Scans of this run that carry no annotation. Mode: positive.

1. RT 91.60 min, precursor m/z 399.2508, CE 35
strong (>30%): 299.1916
medium (5-30%): 199.1106 381.2003
weak (<5%): 195.1266 209.0925 213.0948 225.1308 251.1416 255.1353 267.1881 281.0765 324.8187 353.1564 363.3017

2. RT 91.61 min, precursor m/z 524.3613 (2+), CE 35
strong (>30%): 452.7129
medium (5-30%): 295.4439 317.3339 330.5952 464.3580 506.3983 507.3912 515.5363 904.4297
weak (<5%): 352.8405 444.1886 466.1818 493.2924 608.4128

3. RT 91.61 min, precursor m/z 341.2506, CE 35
strong (>30%): 323.2010
medium (5-30%): 305.1823
weak (<5%): 135.1122 142.9908 169.0274 183.0207 186.9703 223.0479 247.2348 253.0295 283.1236 295.2849 299.2165 313.1567

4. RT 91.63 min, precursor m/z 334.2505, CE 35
strong (>30%): 280.2137
medium (5-30%): 298.2421 316.1396
weak (<5%): 263.1979 317.0146

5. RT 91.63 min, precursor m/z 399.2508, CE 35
strong (>30%): 199.0492 299.1143
medium (5-30%): 381.4037
weak (<5%): 150.9032 193.2124 195.2379 243.0441 251.1949 255.2050 267.1125 311.3041 340.9606 345.2494 382.2379

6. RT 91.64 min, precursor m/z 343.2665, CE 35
strong (>30%): 325.2749
medium (5-30%): 307.2003
weak (<5%): 109.1112 122.9388 136.8954 189.1110 211.1307 247.2625 249.1999 255.1860 272.9699 297.0092 301.2286

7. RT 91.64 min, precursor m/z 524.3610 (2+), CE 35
strong (>30%): 452.7056
medium (5-30%): 220.9301 374.6300 396.7437 453.5528 464.2919 478.4593 487.7662 506.3016 507.1856 722.4426 904.4118
weak (<5%): 352.4033 810.5438

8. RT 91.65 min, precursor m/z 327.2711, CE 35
strong (>30%): 310.2290
medium (5-30%): 250.2558 292.2232 297.1307
weak (<5%): 129.1097 129.9338 155.1318 155.9880 213.1268 214.1617 228.2162 249.2209 282.3297 311.1715

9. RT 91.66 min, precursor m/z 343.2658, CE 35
strong (>30%): 325.2144
medium (5-30%): 307.2906
weak (<5%): 109.0466 123.0026 137.0821 169.1870 247.2780 249.0431 254.9955 283.1904 285.1229 301.3391 311.3408 326.1623

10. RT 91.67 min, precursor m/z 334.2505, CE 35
strong (>30%): 280.2889 316.1049
medium (5-30%): 298.2289
weak (<5%): 227.2032 263.2541 271.0020 299.2065 317.1374

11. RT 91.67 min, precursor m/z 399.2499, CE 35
strong (>30%): 199.0905 299.0845
medium (5-30%): 381.3336
weak (<5%): 142.9555 181.1284 209.0068 225.0774 253.1222 267.3186 311.1338 324.2532 339.3027 353.1207 367.1880

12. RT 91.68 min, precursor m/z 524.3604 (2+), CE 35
strong (>30%): 452.6921
medium (5-30%): 251.3346 273.2720 317.5365 352.5738 506.8978 515.7792 608.4673 904.4155
weak (<5%): 295.6707 351.4532 361.3630 374.7849 443.8862

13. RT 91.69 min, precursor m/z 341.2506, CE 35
strong (>30%): 323.2038
medium (5-30%): 305.3084
weak (<5%): 121.1572 168.9931 173.0922 183.1610 186.9590 191.1568 209.1059 223.1547 247.3123 253.0800 295.2607 324.0608

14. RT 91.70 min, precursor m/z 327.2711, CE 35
strong (>30%): 311.2074
medium (5-30%): 180.9892 183.0309 215.0113 250.9021 253.0308 255.1297 283.1364 293.3074
weak (<5%): 109.0619 174.9102 229.1758 270.8702 312.1232

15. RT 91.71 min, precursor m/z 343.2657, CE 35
strong (>30%): 325.3813
medium (5-30%): 307.2144
weak (<5%): 109.0423 123.1016 135.0839 136.8668 151.1359 175.0706 211.0014 249.1082 255.2046 269.1729 301.2887 327.1930

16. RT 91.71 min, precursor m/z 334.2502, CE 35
strong (>30%): 280.2366 316.1586
medium (5-30%): 298.1617
weak (<5%): 124.8947 169.0212 195.1131 219.2317 263.3029 299.0102 317.1719

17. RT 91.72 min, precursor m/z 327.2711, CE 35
strong (>30%): 310.1493
medium (5-30%): 129.1067 214.0924 250.2779 282.1508 292.3497
weak (<5%): 123.0438 130.9699 144.0232 154.9988 228.2188 249.1007 297.1841 311.0056

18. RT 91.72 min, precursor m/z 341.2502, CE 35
strong (>30%): 323.2251
weak (<5%): 121.0591 143.0107 158.9546 169.0681 172.9988 187.0577 209.0437 223.2169 247.1770 253.1121 295.2877 299.3479 305.2718

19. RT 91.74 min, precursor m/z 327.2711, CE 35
strong (>30%): 311.1748
medium (5-30%): 177.0197 181.0952 250.9344 252.8922 255.1635 283.2265 293.1619 297.3216
weak (<5%): 141.0940 183.0811 213.1302 229.1176 301.0939

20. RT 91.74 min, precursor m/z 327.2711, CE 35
strong (>30%): 310.1482
medium (5-30%): 214.0619 250.2437 297.1944
weak (<5%): 96.9872 110.9217 128.9460 143.1615 213.1524 228.1960 282.2699 292.2317 300.3061 311.1187

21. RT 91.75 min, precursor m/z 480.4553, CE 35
strong (>30%): 444.4745 462.3479
medium (5-30%): 322.3726 325.0083 336.3011 365.1969 380.7789 393.4376 400.2806 408.8509 420.3485 422.2401 445.3315 463.4095

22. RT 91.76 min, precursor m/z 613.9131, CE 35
strong (>30%): 193.1266 355.1520 381.1064 409.1644 469.1417 481.1863 483.2475 539.3183 553.4342 554.1471 555.3383 569.4116 595.3766 597.1046

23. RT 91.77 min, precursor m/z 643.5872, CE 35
strong (>30%): 253.1400 339.1785 343.2551 555.4506 583.4944 625.4575 626.3147
medium (5-30%): 195.1401 310.0134 375.1949 415.1697 423.3223 569.2473 609.4990

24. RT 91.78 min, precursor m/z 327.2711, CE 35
strong (>30%): 311.2500
medium (5-30%): 136.9115 175.1212 180.9771 251.0291 252.9213 255.1387
weak (<5%): 99.0396 145.1405 183.1863 187.2331 229.0209 283.2422 297.2310

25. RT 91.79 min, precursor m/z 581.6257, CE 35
strong (>30%): 521.3810 563.4088
medium (5-30%): 265.3238 319.1777 363.2255 389.2859 393.2284 409.3682 423.3013 463.3354 491.3856 493.2062 507.3828 564.2504

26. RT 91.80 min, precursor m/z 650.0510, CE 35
strong (>30%): 505.3499 589.4108 593.5777 616.5123 631.4519 632.5214
medium (5-30%): 183.9687 463.7108 489.0978 545.4635 561.3594 590.7458 595.3170 613.2571

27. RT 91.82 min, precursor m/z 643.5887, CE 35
strong (>30%): 267.0801 625.4770
medium (5-30%): 211.1084 223.0389 239.1836 337.0478 341.2692 397.2790 468.9291 537.4969 545.2892 579.4591 583.0017 607.7349

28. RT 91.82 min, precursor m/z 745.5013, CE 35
strong (>30%): 297.2047 461.3794 477.2669 573.5359 685.2245 726.7903 727.5826
medium (5-30%): 312.1884 417.1806 419.1226 446.7744 587.5799 659.4473 684.5576

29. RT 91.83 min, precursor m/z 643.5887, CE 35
strong (>30%): 608.2693 626.4147
medium (5-30%): 279.3165 295.3657 349.2371 443.4222 461.2951 463.3103 546.8088 587.4982 594.7953 606.6857 609.1080 627.5348

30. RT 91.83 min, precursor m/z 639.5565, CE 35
strong (>30%): 389.3527 621.5109
medium (5-30%): 326.9980 339.0938 349.2800 363.3717 406.9460 534.3460 551.2491 561.4727 578.8104 599.0675 607.5526 611.5602

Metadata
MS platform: LTQ-FT (Thermo Fisher Scientific)
This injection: blank or medium control
Title: LC-MS analysis of parsley
Accession: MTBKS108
